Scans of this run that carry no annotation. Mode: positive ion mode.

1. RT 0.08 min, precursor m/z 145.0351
56.9652	4
71.0494	2
84.9597	100
85.9632	2
97.0075	7
99.0439	7
102.9701	26
120.9807	15
121.9659	6
122.0191	76

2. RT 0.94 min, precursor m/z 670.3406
60.0561	5
70.0622	6
70.0652	41
89.1145	5
141.1017	6
169.0967	10
203.1025	67
282.1434	7
300.1542	100
468.2452	7

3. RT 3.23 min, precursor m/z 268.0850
59.0495	5
73.0650	3
89.0596	8
133.0858	3
171.0330	7
189.0435	7
209.0490	5
227.0590	48
228.0621	3
245.0693	100
246.0733	4
251.1847	3
263.0797	47

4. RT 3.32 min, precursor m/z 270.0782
62.0173	2
70.0651	3
72.0618	3
72.9373	4
81.0702	4
83.0437	3
84.9599	2
103.1274	3
148.9892	3
151.9768	4
165.0362	12
229.0522	100
230.0548	4
247.0625	46
265.0743	3

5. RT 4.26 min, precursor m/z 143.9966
56.9652	18
70.0127	16
79.0180	100
80.0160	2
81.0144	3
84.9597	76
88.0231	75
97.0076	4
97.0284	4
98.0600	2
102.9701	21
116.0018	2
120.0236	5
120.9808	13
121.9661	10
122.0191	40
134.0124	3

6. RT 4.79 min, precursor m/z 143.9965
56.9652	14
59.0496	3
62.9294	6
70.0128	13
79.0180	100
81.0143	3
84.9597	29
88.0231	71
97.0076	2
97.0284	5
102.9701	8
103.9553	4
120.0234	2
120.9806	5
121.9660	38
122.0191	20

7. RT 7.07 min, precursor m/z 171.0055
67.0711	3
86.0966	18
90.0744	4
90.9033	22
99.0033	13
102.9482	4
122.0191	67
125.9629	4
130.9659	6
131.9298	14
132.0036	20
148.9774	12
149.9403	60
150.0142	100
155.9748	5
163.9716	3
167.9499	5

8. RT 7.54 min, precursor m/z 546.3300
55.9444	5
57.0702	7
59.8874	5
263.0462	9
319.1094	31
375.1711	100
431.2348	26
448.9803	7
487.2950	9

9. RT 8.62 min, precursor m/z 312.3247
82.1120	4
88.0756	8
114.8943	4
165.1595	4
194.2383	4
205.9876	4
270.2773	5
312.3256	100

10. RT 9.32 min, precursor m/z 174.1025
65.9157	5
79.0252	4
86.0963	10
133.0761	9
147.0911	5
148.0883	6
151.9384	11
174.1021	100

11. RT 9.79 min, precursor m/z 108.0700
59.0912	8
67.0293	11
67.0419	14
93.0443	11
108.0680	100

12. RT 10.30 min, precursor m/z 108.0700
67.0419	7
68.0497	9
80.0497	8
108.0680	100

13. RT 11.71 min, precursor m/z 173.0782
71.0607	1
86.0911	1
86.0965	2
111.1170	1
130.0614	2
131.0812	1
133.0631	2
135.8363	1
173.0785	100

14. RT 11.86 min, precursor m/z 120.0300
67.9352	12
72.9372	25
78.9306	21
85.0069	41
88.0042	100
89.0019	47
89.9636	5
90.9476	14
94.0121	7
96.0094	11
96.9411	13
97.0094	86
98.0072	43
105.0151	15
113.9636	85
114.9798	6
115.9638	30
117.9594	62

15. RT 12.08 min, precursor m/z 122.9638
56.9652	30
70.0127	18
79.0179	100
88.0230	33

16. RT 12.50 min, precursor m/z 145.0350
56.9652	4
62.9294	7
84.9597	100
97.0075	6
99.0440	9
102.9702	28
103.9557	5
116.9718	4
118.9672	5
120.9807	14
121.9660	40
122.0191	65
126.9718	3
134.0123	2

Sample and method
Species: Homo sapiens
Acquired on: Q Exactive
Preparation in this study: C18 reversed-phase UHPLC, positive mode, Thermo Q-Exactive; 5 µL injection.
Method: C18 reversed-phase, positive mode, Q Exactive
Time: 16:00
Data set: SEED - - part 1 Jan 2018
Repository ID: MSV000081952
